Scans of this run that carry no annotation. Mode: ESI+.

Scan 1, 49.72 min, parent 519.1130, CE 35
++++, > 60 %: 271.145	272.145
+++, 25–60 %: 273.131	434.172
++, 5–25 %: 433.354	435.152	476.206
+, ≤ 5 %: 477.278	502.189	503.153

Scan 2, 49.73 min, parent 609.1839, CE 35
++++, > 60 %: 315.137
+++, 25–60 %: 477.164
+, ≤ 5 %: 271.074	272.111	447.248	591.308

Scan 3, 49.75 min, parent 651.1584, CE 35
++++, > 60 %: 271.147	519.146
++, 5–25 %: 433.188	565.109
+, ≤ 5 %: 272.180	403.245	475.209	501.289	520.257	607.259	633.150

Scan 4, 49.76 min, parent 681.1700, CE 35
++++, > 60 %: 301.112
+++, 25–60 %: 549.162
++, 5–25 %: 286.141	302.174	550.149	595.139
+, ≤ 5 %: 258.075	433.210	463.134	505.218	531.175	637.201	663.177

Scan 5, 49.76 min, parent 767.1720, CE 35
++++, > 60 %: 301.131	549.171
++, 5–25 %: 258.087	302.163	505.232	519.229	550.180	681.137	723.124	749.163
+, ≤ 5 %: 229.118	257.110	286.150	343.157	431.125	463.129	520.288	531.121	637.165	682.175

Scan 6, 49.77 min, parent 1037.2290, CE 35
++++, > 60 %: 1018.588
+++, 25–60 %: 519.162	856.319	860.300	905.325	991.996	1001.309
++, 5–25 %: 669.295	973.641	993.676

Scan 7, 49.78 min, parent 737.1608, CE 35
++++, > 60 %: 271.110	605.130
++, 5–25 %: 519.222	651.192
+, ≤ 5 %: 403.143	561.260	587.249	719.126

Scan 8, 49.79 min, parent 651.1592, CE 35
++++, > 60 %: 271.121	519.152
++, 5–25 %: 433.214	565.121
+, ≤ 5 %: 272.210	403.206	475.155	501.247	520.255	607.184	633.162

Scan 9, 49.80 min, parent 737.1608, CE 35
++++, > 60 %: 271.130	605.149
++, 5–25 %: 519.172	606.272	651.120
+, ≤ 5 %: 272.218	403.340	489.250	520.196	561.228	587.167	693.078	719.224

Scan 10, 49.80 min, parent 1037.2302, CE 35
++++, > 60 %: 645.397	789.166	874.702	974.704
+++, 25–60 %: 455.167	580.986	626.356	731.327	818.533	843.046	861.302	873.860	914.603	919.656	924.051	1018.438

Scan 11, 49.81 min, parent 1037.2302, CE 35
++++, > 60 %: 932.901	957.317
+++, 25–60 %: 590.481	697.282	1007.647
++, 5–25 %: 429.264	430.414	455.666	491.274	520.900	527.979	777.104	826.259	838.409	875.053	876.313	904.913	908.729	915.628	943.548	944.304	969.547	995.547	1001.436	1006.552	1019.527	1020.915	1024.752

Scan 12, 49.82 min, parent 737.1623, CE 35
++++, > 60 %: 271.117	605.114
++, 5–25 %: 519.220	651.149
+, ≤ 5 %: 403.262	561.252	587.273	719.278

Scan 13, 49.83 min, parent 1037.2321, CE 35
++++, > 60 %: 861.105
+++, 25–60 %: 397.107	633.808	660.732	687.552	789.146	854.385	855.895	872.003	874.689	978.588	993.723

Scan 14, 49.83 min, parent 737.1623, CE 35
++++, > 60 %: 271.100	605.162
++, 5–25 %: 519.186	561.210	606.155	651.100
+, ≤ 5 %: 272.197	403.276	520.255	587.273	719.124

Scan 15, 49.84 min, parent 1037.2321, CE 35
++++, > 60 %: 861.039	961.022
+++, 25–60 %: 752.105	791.446	862.262	896.895	905.188	933.189	1005.020	1018.636	1019.256	1020.350	1023.830	1026.380
++, 5–25 %: 473.166	537.341	714.640	736.092	858.436	888.174	906.129	957.224	1024.954

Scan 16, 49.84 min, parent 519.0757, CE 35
++++, > 60 %: 271.102
++, 5–25 %: 433.112
+, ≤ 5 %: 475.248	501.187

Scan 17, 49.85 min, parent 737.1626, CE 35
++++, > 60 %: 271.103	605.126
++, 5–25 %: 519.160	651.194
+, ≤ 5 %: 403.269	561.249	587.188	719.188

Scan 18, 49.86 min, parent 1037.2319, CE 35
++++, > 60 %: 842.914	871.654	906.229	1009.898	1020.380	1029.060
+++, 25–60 %: 341.179	361.216	430.345	456.426	517.673	592.481	632.257	660.157	690.640	710.318	731.870	857.683	861.384	874.274	884.503	900.667	977.964
++, 5–25 %: 514.846	747.298	1019.420

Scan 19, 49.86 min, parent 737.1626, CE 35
++++, > 60 %: 605.161
+++, 25–60 %: 271.094
++, 5–25 %: 519.188	606.211	651.091
+, ≤ 5 %: 272.185	403.220	561.182	587.207	719.179

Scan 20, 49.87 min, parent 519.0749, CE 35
++++, > 60 %: 271.082
+++, 25–60 %: 433.125
+, ≤ 5 %: 475.141	501.183

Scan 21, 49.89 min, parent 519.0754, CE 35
++++, > 60 %: 271.083
+++, 25–60 %: 433.111
+, ≤ 5 %: 475.221	501.143

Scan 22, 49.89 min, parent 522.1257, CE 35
++++, > 60 %: 271.183	272.178	273.105
+++, 25–60 %: 435.149
++, 5–25 %: 274.184	433.153	434.272	436.194	477.181	503.230
+, ≤ 5 %: 476.328	478.262	504.252

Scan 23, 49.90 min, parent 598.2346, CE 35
++++, > 60 %: 270.213
+++, 25–60 %: 434.244	452.337
++, 5–25 %: 252.187	416.218	554.409
+, ≤ 5 %: 351.293	408.415	552.727	557.115	580.364

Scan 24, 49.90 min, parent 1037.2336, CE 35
++++, > 60 %: 521.287
+++, 25–60 %: 582.014	876.641	899.777	901.010	911.121	1016.289	1020.354	1028.479
++, 5–25 %: 456.471	618.181	734.243	758.839	841.462	862.299	863.186	906.441	1000.388	1017.080	1017.791

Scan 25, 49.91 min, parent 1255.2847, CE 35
++++, > 60 %: 649.411	1092.517	1105.304	1237.007
+++, 25–60 %: 620.131	637.157	873.018	875.386	916.539	1003.297	1029.889	1122.551	1168.035	1175.311	1210.047
++, 5–25 %: 805.822

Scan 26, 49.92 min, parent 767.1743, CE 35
++++, > 60 %: 301.160	549.202
++, 5–25 %: 258.206	463.247	519.264	681.232	749.113
+, ≤ 5 %: 229.148	257.124	286.143	343.155	505.203	531.261	723.255

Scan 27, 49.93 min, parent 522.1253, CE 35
++++, > 60 %: 271.086	272.141	273.117
+++, 25–60 %: 274.090	435.125	436.115
++, 5–25 %: 433.163	434.127	477.217	478.270
+, ≤ 5 %: 476.482	503.181	504.227

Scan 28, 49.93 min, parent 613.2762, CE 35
++++, > 60 %: 572.111
+++, 25–60 %: 589.632
++, 5–25 %: 595.277
+, ≤ 5 %: 436.983	448.394

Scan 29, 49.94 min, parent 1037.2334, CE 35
++++, > 60 %: 1020.402	1029.889
+++, 25–60 %: 521.261	635.494	711.687	729.837	862.561	953.320
++, 5–25 %: 492.274	541.907	574.244	772.561	830.585	856.612	891.333	907.157	995.721

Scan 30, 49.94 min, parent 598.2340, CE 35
++++, > 60 %: 270.143
+++, 25–60 %: 434.278	452.305
++, 5–25 %: 252.172	416.243	554.415
+, ≤ 5 %: 288.129	305.221	351.212	497.029	536.299	553.251	557.149	580.446

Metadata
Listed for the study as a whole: Petroselinum crispum, blank sample
MS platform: LTQ-FT (Thermo Fisher Scientific)
This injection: treatment: cultivation shelf grown, 34S labeled; organism: Petroselinum crispum; cultivar: Paramount; tissue: shoot
Data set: LC-MS analysis of parsley
